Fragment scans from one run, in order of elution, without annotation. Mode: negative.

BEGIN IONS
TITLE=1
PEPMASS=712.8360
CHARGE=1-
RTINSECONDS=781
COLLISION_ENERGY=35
174.956 67
231.183 11
241.165 10
296.915 11
304.915 100
365.433 12
372.901 18
440.890 18
475.864 11
612.477 11
END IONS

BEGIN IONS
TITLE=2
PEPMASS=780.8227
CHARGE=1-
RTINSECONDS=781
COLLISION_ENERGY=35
120.949 13
174.955 60
239.194 20
304.912 100
353.369 21
372.899 24
440.888 55
620.885 25
770.675 21
END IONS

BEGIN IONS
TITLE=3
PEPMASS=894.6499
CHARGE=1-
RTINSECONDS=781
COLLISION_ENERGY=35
107.015 46
111.151 43
160.968 64
163.125 58
166.079 57
176.908 60
430.709 100
603.565 71
END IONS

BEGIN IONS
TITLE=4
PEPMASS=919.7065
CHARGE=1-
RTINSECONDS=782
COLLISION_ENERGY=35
358.129 1
609.509 2
610.512 2
628.522 3
741.605 23
742.608 100
760.616 1
874.703 41
902.479 1
END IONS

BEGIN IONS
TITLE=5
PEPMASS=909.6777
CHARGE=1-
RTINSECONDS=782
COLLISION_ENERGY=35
177.951 93
189.901 90
200.814 83
216.162 90
232.882 92
234.782 90
251.136 85
303.861 89
304.849 100
354.000 95
END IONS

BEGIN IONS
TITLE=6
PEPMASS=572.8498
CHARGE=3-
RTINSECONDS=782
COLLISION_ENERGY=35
164.926 59
173.400 23
173.409 100
174.955 68
232.913 55
242.942 35
300.901 44
310.929 22
368.888 65
526.337 16
END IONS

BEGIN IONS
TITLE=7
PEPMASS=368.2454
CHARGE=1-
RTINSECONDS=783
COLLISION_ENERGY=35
95.028 27
156.998 42
199.044 38
224.076 65
296.097 47
324.092 100
330.955 31
END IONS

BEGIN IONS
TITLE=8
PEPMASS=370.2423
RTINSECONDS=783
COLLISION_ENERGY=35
68.995 46
112.985 100
130.878 34
141.117 32
194.225 36
248.842 36
END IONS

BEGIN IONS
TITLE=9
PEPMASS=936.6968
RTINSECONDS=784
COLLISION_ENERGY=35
108.108 58
130.024 69
138.878 59
143.165 64
172.924 79
187.170 100
422.438 87
464.362 93
490.791 79
777.393 85
END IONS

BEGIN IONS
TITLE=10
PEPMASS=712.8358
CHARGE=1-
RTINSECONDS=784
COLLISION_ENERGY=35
106.894 13
146.961 20
174.956 62
203.063 14
304.915 100
372.901 17
430.302 13
440.888 29
531.998 12
587.836 17
END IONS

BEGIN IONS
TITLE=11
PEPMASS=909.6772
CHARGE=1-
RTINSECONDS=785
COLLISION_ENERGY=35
102.956 55
112.115 50
220.141 74
357.113 91
545.475 87
606.631 88
838.294 100
END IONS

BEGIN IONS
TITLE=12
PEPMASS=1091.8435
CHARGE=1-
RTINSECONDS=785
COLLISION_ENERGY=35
196.899 98
214.230 88
217.038 100
239.279 87
251.012 93
338.808 93
350.727 90
491.025 94
502.345 87
512.893 93
END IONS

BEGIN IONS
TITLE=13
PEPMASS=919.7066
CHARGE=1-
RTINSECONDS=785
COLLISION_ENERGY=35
360.195 1
610.511 4
627.516 2
628.517 3
741.605 22
742.608 100
760.618 2
874.704 39
END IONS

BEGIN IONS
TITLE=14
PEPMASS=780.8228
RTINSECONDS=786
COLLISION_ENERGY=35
103.051 13
112.103 14
134.904 19
174.955 43
304.913 100
320.690 23
440.885 29
497.098 26
620.188 22
END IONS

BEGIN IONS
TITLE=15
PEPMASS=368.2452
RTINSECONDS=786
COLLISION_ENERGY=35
74.905 33
80.059 34
176.807 37
204.902 34
224.076 74
292.300 31
296.097 86
324.091 100
357.783 30
END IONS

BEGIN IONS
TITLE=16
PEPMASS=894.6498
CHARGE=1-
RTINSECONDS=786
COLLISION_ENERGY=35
147.168 56
168.067 50
222.743 55
236.216 59
246.026 53
364.678 58
371.265 59
761.512 64
765.354 78
849.572 100
END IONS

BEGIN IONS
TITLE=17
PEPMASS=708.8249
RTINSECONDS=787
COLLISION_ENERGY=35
155.204 46
164.927 71
174.956 86
242.944 100
300.903 45
368.889 65
375.773 42
528.659 42
626.823 43
657.344 42
END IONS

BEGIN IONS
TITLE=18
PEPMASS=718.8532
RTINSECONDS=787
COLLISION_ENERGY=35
174.956 100
235.093 20
242.943 40
245.125 19
310.932 22
378.918 40
403.887 20
409.213 20
628.209 21
672.361 33
END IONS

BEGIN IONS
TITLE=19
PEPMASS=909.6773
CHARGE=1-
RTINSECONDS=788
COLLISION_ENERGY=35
138.941 70
258.709 80
286.918 92
321.004 97
337.682 86
463.292 97
480.844 96
685.356 100
END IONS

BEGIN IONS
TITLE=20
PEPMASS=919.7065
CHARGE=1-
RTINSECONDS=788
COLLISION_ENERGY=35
234.894 1
449.330 1
609.507 2
610.512 2
627.519 1
741.604 20
742.607 100
874.704 40
END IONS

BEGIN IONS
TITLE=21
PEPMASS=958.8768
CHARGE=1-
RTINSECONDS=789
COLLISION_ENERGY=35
151.058 15
183.858 15
190.922 14
226.221 15
281.231 21
281.247 100
631.595 19
660.057 18
864.889 17
932.086 19
END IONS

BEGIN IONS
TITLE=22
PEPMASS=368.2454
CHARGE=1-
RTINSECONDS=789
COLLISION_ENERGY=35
129.867 27
181.801 33
210.099 31
224.076 72
224.115 35
290.995 27
296.098 58
301.698 27
324.092 100
335.717 28
END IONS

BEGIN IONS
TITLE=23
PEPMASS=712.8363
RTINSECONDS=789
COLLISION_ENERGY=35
174.956 79
303.867 14
304.914 100
307.043 17
340.366 14
372.902 24
440.889 25
459.070 15
674.664 14
END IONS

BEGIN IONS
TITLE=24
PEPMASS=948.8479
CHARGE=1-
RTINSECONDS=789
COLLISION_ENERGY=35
112.985 45
119.868 37
127.973 52
136.910 46
142.934 42
355.334 56
535.454 68
747.087 84
770.639 100
909.935 69
END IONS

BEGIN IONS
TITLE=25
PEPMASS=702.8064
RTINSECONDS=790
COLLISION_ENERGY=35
164.928 93
174.956 89
294.886 100
304.914 99
433.447 33
441.780 37
498.847 44
564.563 35
586.493 39
633.179 39
END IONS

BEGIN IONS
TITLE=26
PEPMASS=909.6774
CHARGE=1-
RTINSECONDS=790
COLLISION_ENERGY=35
103.863 39
103.982 49
106.913 62
117.925 54
132.025 63
208.165 83
209.832 75
216.012 76
462.993 77
711.471 100
END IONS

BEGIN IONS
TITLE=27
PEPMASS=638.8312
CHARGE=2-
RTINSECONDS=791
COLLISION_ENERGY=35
173.407 100
174.955 33
304.913 73
376.013 10
434.869 78
457.544 10
502.858 22
864.643 10
1137.711 12
1160.667 10
END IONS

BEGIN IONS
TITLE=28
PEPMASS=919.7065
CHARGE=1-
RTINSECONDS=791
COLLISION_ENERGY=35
609.507 2
610.511 4
628.521 2
741.605 19
742.526 1
742.548 1
742.608 100
874.703 33
874.801 1
END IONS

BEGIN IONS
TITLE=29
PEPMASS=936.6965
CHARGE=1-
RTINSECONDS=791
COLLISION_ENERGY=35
291.746 8
293.320 8
350.804 8
366.415 8
445.778 9
470.922 8
528.130 8
659.714 8
890.503 9
891.620 100
END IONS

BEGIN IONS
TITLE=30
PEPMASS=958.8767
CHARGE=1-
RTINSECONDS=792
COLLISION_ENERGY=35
120.046 59
158.888 61
167.821 72
394.792 80
413.684 77
486.429 92
760.127 87
832.091 82
907.297 95
913.747 100
END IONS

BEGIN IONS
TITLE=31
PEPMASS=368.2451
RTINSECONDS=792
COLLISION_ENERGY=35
112.081 37
126.857 35
131.951 43
224.076 67
296.096 51
324.092 100
326.191 33
328.052 37
END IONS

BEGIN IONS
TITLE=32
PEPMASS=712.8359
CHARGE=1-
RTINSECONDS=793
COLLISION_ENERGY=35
174.956 74
304.914 100
326.809 13
330.258 12
372.901 29
440.887 19
663.403 14
END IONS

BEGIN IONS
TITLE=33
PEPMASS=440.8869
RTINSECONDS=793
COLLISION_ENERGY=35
84.040 3
106.981 4
146.960 32
154.965 3
174.955 100
189.024 3
304.913 82
313.996 4
339.882 4
END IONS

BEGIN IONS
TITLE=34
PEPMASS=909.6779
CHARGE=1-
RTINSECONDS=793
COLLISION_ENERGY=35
96.093 38
132.096 50
142.992 61
193.077 64
324.917 81
398.191 74
441.006 78
737.820 77
756.739 100
END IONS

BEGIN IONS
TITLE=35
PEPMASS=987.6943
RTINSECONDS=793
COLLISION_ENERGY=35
112.985 3
226.049 2
227.969 2
354.386 2
426.252 2
444.108 3
594.194 2
918.411 2
923.770 4
941.780 100
END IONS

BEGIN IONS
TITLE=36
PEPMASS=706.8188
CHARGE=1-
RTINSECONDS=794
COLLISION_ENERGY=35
106.853 16
110.894 18
148.911 18
163.844 16
174.956 49
231.170 17
304.914 100
434.874 56
435.746 20
502.860 18
END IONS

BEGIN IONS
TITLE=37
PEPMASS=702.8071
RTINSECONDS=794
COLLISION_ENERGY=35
136.850 31
164.927 36
174.957 96
290.911 37
294.885 100
304.915 96
339.361 33
397.034 30
430.859 45
616.522 35
END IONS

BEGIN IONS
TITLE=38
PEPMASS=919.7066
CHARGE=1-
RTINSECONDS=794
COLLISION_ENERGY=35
106.854 1
383.052 1
610.511 2
628.520 1
741.604 19
742.607 100
874.703 43
END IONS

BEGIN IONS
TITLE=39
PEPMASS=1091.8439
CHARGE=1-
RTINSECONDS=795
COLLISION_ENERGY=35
113.984 44
148.109 56
234.290 68
336.773 83
487.532 81
570.727 70
575.260 78
758.766 85
861.022 83
962.871 100
END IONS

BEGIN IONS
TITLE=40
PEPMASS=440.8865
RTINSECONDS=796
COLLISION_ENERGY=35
77.103 4
146.960 40
174.955 100
195.956 4
206.836 4
276.918 4
304.912 88
368.659 3
END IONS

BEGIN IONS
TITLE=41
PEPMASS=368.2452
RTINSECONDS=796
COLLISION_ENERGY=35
65.956 44
91.909 38
122.951 38
154.186 36
166.936 38
224.076 42
232.830 37
245.829 38
296.096 41
324.091 100
END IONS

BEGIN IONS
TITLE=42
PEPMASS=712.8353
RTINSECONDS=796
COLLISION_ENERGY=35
83.009 11
112.986 10
172.903 10
174.956 55
304.915 100
319.168 12
372.901 12
440.890 20
464.378 11
594.363 12
END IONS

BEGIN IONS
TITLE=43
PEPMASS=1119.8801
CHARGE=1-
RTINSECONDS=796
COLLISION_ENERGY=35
203.026 5
265.728 5
291.120 5
305.996 6
337.088 6
413.287 6
467.531 5
529.315 5
752.984 6
941.781 100
END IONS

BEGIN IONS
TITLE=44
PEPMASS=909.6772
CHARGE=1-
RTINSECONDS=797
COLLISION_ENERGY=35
107.866 59
133.115 63
227.991 76
272.314 76
304.688 80
414.509 84
694.864 96
768.857 100
END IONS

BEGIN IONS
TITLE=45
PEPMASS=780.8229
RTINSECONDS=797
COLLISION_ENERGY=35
174.955 73
202.834 23
304.842 26
304.913 100
436.115 34
440.888 39
468.404 27
532.200 27
539.728 28
543.427 31
END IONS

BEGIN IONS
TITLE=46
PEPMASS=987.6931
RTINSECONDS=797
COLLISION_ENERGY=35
112.985 4
220.077 2
335.115 2
353.275 2
383.864 2
415.168 3
625.536 2
630.169 2
687.481 4
941.780 100
END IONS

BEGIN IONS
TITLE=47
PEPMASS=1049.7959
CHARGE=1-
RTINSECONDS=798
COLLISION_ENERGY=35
106.927 90
107.026 60
116.891 60
150.060 69
197.848 78
446.357 100
947.270 100
END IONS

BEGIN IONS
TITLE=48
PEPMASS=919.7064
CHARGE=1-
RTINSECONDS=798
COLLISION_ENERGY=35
541.185 1
609.505 1
610.508 3
627.514 1
628.520 1
741.604 20
742.528 1
742.607 100
874.703 37
END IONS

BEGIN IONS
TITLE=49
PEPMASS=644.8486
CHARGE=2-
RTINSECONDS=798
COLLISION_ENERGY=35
147.300 9
147.310 18
147.319 7
173.408 30
174.955 29
304.912 100
372.900 21
440.886 18
508.324 9
598.378 7
END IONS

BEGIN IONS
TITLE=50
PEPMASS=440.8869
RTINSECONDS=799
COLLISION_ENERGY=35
110.103 3
116.978 3
117.847 3
146.960 25
174.955 100
304.913 74
END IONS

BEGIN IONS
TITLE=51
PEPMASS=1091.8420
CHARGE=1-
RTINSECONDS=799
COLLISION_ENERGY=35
138.876 66
151.815 70
168.097 69
173.020 78
176.085 69
421.029 96
565.600 85
566.373 97
623.126 93
858.454 100
END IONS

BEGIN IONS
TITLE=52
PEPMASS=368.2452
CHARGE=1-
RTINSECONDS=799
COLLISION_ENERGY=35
133.085 37
155.834 34
182.074 34
185.046 30
224.076 100
247.286 32
287.977 37
296.096 46
324.092 92
END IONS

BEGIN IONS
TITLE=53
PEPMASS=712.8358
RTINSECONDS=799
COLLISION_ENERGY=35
82.966 15
155.977 14
162.819 13
174.956 76
215.122 14
253.750 14
304.914 100
372.903 49
416.916 15
440.888 24
END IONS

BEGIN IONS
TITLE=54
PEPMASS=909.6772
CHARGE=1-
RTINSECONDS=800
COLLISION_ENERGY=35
156.851 97
165.073 70
171.800 83
239.020 91
251.946 92
359.091 100
495.940 96
505.761 100
532.809 85
598.776 93
END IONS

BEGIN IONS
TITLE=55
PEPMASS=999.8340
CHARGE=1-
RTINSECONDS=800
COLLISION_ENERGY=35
100.097 5
103.869 5
155.062 7
172.873 7
244.775 7
467.447 9
729.544 100
837.905 10
999.835 62
END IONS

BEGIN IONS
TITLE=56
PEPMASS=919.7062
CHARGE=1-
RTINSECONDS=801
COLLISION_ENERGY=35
609.508 1
610.507 3
628.521 2
741.605 23
742.527 2
742.550 2
742.607 100
760.619 1
804.234 1
874.703 45
END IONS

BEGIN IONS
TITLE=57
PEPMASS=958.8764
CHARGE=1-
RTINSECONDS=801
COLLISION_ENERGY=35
193.898 36
225.739 49
307.893 52
448.081 53
486.875 44
532.375 51
650.119 52
667.348 48
822.985 53
913.755 100
END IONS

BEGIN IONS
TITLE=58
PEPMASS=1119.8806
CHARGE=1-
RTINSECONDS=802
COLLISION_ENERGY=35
122.108 4
124.848 4
176.997 5
221.761 5
257.923 6
371.662 7
691.009 6
941.781 100
951.854 6
1055.866 11
END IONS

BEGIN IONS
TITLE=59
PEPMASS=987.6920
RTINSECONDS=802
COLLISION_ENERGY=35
112.985 3
212.808 2
460.394 2
494.091 3
684.239 3
687.485 5
778.131 3
820.021 2
923.767 4
941.780 100
END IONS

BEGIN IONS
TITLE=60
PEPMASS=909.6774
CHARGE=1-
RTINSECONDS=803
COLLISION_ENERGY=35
207.006 74
251.051 73
304.911 91
433.699 82
439.341 76
621.981 75
649.527 80
650.745 82
745.709 88
746.307 100
END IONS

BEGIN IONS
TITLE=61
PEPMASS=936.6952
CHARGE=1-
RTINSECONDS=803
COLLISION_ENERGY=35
94.053 46
105.990 47
169.004 72
221.893 71
334.227 81
336.314 73
365.710 88
480.992 77
756.531 91
912.447 100
END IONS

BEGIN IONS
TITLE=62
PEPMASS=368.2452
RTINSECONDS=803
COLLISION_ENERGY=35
63.907 26
106.875 28
199.045 49
224.076 62
233.201 29
296.098 56
324.092 100
END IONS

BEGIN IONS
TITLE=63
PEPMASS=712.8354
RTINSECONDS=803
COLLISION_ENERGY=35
89.896 13
174.956 61
302.074 14
304.914 100
372.901 29
384.457 14
414.852 13
518.668 14
END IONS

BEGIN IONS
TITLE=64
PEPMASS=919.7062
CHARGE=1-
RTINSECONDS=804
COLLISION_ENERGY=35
609.507 3
610.511 3
628.520 2
741.605 21
742.527 2
742.549 2
742.607 100
760.618 2
874.703 52
874.801 2
END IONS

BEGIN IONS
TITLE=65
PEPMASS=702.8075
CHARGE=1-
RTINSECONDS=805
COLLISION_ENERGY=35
164.927 93
174.956 99
294.885 78
304.913 100
362.874 52
381.769 48
430.860 54
438.482 46
END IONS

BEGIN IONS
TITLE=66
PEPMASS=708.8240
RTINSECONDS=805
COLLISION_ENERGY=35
91.930 48
94.921 38
164.927 97
174.956 100
176.963 36
300.901 45
340.216 37
368.890 78
575.840 40
END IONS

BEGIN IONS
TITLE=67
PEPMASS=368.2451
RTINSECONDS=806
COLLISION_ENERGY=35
77.061 34
157.075 38
173.839 37
181.860 38
199.044 48
224.077 48
295.872 37
296.097 60
322.737 36
324.091 100
END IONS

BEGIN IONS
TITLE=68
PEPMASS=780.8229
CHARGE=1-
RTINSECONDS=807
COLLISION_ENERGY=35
174.955 45
258.096 32
260.132 28
304.913 100
360.331 33
372.899 40
429.955 37
440.887 57
563.016 34
774.906 33
END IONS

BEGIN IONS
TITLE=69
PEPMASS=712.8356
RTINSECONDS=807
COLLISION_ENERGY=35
84.051 18
106.914 23
106.919 21
174.956 85
304.915 100
319.658 19
372.901 30
468.874 19
END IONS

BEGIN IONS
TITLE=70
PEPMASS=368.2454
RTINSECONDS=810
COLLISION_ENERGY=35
97.097 44
170.000 43
209.833 38
224.076 79
309.016 40
324.091 100
343.977 36
END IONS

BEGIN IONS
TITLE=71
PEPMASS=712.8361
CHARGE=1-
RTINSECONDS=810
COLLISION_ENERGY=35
168.189 19
174.956 91
181.140 19
234.136 19
261.142 17
304.914 100
372.900 29
418.787 19
440.890 26
594.910 22
END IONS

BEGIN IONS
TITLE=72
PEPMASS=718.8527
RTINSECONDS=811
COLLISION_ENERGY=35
93.086 19
106.979 19
174.956 100
242.943 42
278.114 19
310.931 33
378.919 35
618.650 20
627.605 23
672.364 22
END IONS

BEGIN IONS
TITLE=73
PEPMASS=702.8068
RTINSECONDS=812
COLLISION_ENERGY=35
133.876 28
140.053 30
164.927 59
174.956 81
294.885 80
304.915 100
430.862 44
447.283 27
472.653 26
533.889 33
END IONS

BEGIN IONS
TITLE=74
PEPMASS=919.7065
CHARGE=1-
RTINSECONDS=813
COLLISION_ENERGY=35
244.729 1
609.919 1
610.508 3
714.038 1
741.604 21
742.607 100
874.703 52
END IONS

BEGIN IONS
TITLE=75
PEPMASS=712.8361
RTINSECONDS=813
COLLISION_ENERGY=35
89.022 10
106.895 13
174.956 68
304.915 100
316.998 10
360.346 10
372.903 14
440.891 25
574.735 10
END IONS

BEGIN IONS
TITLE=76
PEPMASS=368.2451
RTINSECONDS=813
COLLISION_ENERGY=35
134.155 27
155.819 31
188.154 25
224.076 40
240.954 29
266.117 36
271.859 30
296.097 61
324.091 100
END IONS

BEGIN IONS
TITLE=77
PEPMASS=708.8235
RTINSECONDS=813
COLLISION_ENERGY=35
102.951 31
128.995 28
164.927 60
168.898 36
174.956 100
368.890 88
448.409 31
END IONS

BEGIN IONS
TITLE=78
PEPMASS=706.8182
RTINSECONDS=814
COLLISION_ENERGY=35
174.956 93
246.210 21
304.914 100
434.873 96
END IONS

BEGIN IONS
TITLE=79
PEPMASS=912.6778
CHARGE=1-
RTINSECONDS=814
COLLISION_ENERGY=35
101.885 10
125.916 11
283.720 14
342.842 14
407.444 15
477.467 13
523.070 15
697.191 13
743.095 16
866.596 100
END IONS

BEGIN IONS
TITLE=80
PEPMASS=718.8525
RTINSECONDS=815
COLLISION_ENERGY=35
174.204 22
174.956 100
190.826 22
242.943 48
288.081 25
310.931 41
322.844 23
377.732 21
378.919 42
672.364 28
END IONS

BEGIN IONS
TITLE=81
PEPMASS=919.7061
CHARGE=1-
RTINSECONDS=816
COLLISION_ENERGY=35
609.508 1
610.509 2
628.521 2
697.024 1
741.604 23
742.526 1
742.607 100
760.617 1
873.695 1
874.703 51
END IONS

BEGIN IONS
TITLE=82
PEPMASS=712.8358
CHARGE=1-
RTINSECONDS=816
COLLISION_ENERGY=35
106.908 11
173.921 11
174.956 64
216.111 10
218.919 11
304.915 100
372.902 19
423.032 11
440.890 15
END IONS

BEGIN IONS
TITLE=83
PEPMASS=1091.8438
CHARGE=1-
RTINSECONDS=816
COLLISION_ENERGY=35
103.916 41
106.883 48
122.865 53
144.876 71
169.138 74
257.787 69
358.167 87
596.043 88
608.208 92
980.052 100
END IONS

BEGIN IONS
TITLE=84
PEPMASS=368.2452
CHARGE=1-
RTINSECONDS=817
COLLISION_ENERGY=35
107.023 38
112.972 37
153.876 38
224.075 100
233.887 42
296.097 60
324.092 97
END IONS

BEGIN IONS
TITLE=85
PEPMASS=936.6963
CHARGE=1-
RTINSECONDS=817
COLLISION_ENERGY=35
124.857 72
135.151 58
186.057 79
211.894 86
212.069 86
233.741 100
397.205 92
402.437 93
404.452 99
END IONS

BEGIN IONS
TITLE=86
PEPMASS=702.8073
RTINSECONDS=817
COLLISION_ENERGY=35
164.927 50
174.957 90
185.087 35
192.230 37
232.965 36
294.887 90
304.915 100
430.863 36
498.847 36
632.315 32
END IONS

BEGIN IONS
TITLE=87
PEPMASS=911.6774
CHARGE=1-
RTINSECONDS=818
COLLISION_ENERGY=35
212.033 67
256.839 75
256.981 81
422.388 79
490.505 100
557.589 83
628.268 82
633.356 88
791.648 82
887.132 92
END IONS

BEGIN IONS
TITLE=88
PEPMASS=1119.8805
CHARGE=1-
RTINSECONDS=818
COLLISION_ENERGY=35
157.177 6
291.229 7
312.217 6
458.401 7
481.988 7
589.062 6
718.602 7
941.781 100
1055.871 13
1108.286 6
END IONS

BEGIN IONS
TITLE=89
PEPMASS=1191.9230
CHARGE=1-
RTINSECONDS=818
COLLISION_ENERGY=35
140.123 12
170.043 12
185.017 12
201.085 12
324.869 13
325.705 15
454.247 14
967.480 14
1013.819 100
1055.865 89
END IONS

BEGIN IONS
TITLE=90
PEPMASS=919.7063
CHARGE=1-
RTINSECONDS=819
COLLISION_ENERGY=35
494.361 1
609.508 1
610.511 3
628.520 2
741.605 23
742.527 1
742.607 100
760.616 2
874.703 44
874.801 2
END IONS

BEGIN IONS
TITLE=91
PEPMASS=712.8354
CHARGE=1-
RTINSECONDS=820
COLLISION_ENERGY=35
115.852 12
146.961 15
174.956 62
245.088 11
304.914 100
372.901 20
440.889 24
479.531 13
607.556 12
680.783 11
END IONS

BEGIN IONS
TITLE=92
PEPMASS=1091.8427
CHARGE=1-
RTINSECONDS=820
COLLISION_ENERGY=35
124.880 62
170.989 70
208.794 83
406.911 74
459.161 85
776.428 81
1004.297 100
END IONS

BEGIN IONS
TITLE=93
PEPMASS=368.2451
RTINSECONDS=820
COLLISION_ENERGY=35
75.914 39
95.973 34
173.083 39
207.217 45
224.076 75
296.097 100
324.091 98
END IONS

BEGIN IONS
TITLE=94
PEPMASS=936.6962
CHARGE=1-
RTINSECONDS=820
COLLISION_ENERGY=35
104.022 50
112.002 47
131.939 62
179.866 62
192.949 66
311.699 100
329.663 70
411.805 89
514.600 78
818.816 81
END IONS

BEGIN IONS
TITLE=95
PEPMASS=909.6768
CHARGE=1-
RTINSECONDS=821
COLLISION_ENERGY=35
112.974 55
139.132 50
160.121 58
299.233 65
459.807 73
754.229 79
785.821 100
878.472 80
END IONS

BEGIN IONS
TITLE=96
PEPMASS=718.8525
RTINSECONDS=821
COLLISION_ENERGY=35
174.956 100
242.944 39
310.930 34
357.767 20
359.741 20
378.919 36
405.789 19
446.907 20
498.779 19
END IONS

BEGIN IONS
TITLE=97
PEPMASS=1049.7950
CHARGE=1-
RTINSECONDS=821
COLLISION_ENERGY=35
161.855 76
209.220 84
259.100 86
280.786 100
415.716 88
540.023 92
542.621 87
849.695 96
END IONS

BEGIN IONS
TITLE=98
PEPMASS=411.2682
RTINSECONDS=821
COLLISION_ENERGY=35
78.918 100
88.054 37
107.040 40
120.066 37
183.168 32
219.905 34
227.937 39
END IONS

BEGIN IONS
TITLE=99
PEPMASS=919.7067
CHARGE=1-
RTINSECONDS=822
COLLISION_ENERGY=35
532.374 2
610.513 2
628.521 2
741.605 19
742.549 2
742.607 100
760.610 2
873.697 2
874.703 57
874.801 2
END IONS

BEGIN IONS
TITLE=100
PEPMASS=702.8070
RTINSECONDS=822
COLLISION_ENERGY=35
164.927 62
174.956 74
183.087 34
226.965 33
277.037 38
294.886 81
304.915 100
312.926 31
352.042 31
473.918 30
END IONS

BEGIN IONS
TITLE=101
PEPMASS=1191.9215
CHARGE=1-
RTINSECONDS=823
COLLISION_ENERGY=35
160.895 10
161.982 9
173.146 10
367.420 12
487.823 12
556.250 12
791.231 15
997.784 17
1013.820 100
1055.866 89
END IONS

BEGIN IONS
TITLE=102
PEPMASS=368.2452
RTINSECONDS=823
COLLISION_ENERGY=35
83.941 56
85.113 47
85.865 57
162.181 56
224.076 100
242.207 55
281.318 55
296.096 60
301.046 51
324.092 94
END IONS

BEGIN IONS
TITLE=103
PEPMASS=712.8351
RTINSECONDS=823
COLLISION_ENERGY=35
97.995 12
107.064 13
124.882 11
174.956 52
304.914 100
357.829 14
372.900 13
394.141 16
440.890 20
528.013 11
END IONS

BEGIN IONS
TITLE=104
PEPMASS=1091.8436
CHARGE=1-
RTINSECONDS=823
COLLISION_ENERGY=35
170.832 75
222.906 68
305.764 79
413.847 77
414.981 92
470.974 80
567.518 81
681.284 90
963.436 100
979.060 98
END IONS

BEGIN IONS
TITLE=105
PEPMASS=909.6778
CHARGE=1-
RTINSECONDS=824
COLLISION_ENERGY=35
138.022 82
157.938 71
162.136 65
269.800 85
295.915 83
332.679 96
409.497 86
603.740 82
661.648 87
795.820 100
END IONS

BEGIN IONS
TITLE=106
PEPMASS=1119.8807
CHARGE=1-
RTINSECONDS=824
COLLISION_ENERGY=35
113.010 3
116.846 3
215.071 5
536.017 5
549.385 5
744.648 6
941.780 100
1055.863 10
END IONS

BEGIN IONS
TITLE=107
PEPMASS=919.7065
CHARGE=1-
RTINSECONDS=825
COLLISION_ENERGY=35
111.908 1
159.940 1
162.875 1
222.218 1
610.508 3
644.645 2
741.604 21
742.607 100
747.427 2
874.703 42
END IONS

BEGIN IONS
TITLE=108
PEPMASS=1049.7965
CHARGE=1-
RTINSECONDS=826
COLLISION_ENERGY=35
104.861 61
138.077 66
151.849 66
205.125 77
216.823 82
310.157 86
323.809 97
332.933 88
400.962 100
464.776 91
END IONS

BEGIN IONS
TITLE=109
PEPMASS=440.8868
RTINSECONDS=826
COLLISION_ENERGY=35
80.083 4
117.874 3
126.022 4
128.986 3
146.960 33
174.955 100
193.843 4
223.017 4
272.027 3
304.913 83
END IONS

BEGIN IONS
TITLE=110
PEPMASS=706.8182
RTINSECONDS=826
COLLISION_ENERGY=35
96.920 24
117.955 23
146.961 26
174.956 58
216.074 21
284.156 20
304.915 100
345.828 23
434.873 74
511.086 22
END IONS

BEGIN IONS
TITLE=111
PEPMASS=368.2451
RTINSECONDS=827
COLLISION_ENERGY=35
121.962 28
124.836 37
224.077 71
268.067 33
306.009 25
324.091 100
END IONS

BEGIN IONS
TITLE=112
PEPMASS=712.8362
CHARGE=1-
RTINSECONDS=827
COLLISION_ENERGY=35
92.904 16
107.017 18
174.956 73
304.915 100
372.902 39
393.050 16
440.831 16
440.889 27
568.837 16
648.299 15
END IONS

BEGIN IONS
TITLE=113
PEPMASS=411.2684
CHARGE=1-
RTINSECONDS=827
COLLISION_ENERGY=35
66.038 30
78.918 100
79.087 28
319.919 36
330.219 31
END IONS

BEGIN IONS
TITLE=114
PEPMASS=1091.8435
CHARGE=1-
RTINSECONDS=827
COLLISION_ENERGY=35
181.969 82
216.033 86
412.318 100
1055.666 99
END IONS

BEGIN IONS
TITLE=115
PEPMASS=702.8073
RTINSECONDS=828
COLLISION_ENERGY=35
115.032 24
164.928 29
174.956 46
262.962 25
294.885 63
304.915 100
430.861 42
449.796 27
537.233 26
541.194 27
END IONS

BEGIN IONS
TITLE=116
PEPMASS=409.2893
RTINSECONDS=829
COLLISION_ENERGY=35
68.015 82
98.976 75
270.041 84
271.907 84
298.773 78
321.972 100
353.857 91
393.294 91
END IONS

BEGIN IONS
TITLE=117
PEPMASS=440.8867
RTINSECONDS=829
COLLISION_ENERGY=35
106.889 4
107.070 4
146.960 35
153.840 4
174.955 100
304.913 85
373.748 4
385.706 4
END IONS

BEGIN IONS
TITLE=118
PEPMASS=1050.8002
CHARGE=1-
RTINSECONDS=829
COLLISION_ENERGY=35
102.007 46
122.131 51
126.928 51
170.086 72
189.951 69
328.982 79
963.446 100
END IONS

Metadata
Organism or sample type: Homo sapiens
Instrument: Obitrap ID-X Tribrid
Study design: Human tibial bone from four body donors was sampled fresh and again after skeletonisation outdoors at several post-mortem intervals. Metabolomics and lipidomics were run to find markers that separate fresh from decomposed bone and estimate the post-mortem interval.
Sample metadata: material: tibial bone; decomposition stage: Skeletonised; clinical group: deceased body donor; time: 872 days post-mortem; method: HILIC, negative ESI, metabolomics
Data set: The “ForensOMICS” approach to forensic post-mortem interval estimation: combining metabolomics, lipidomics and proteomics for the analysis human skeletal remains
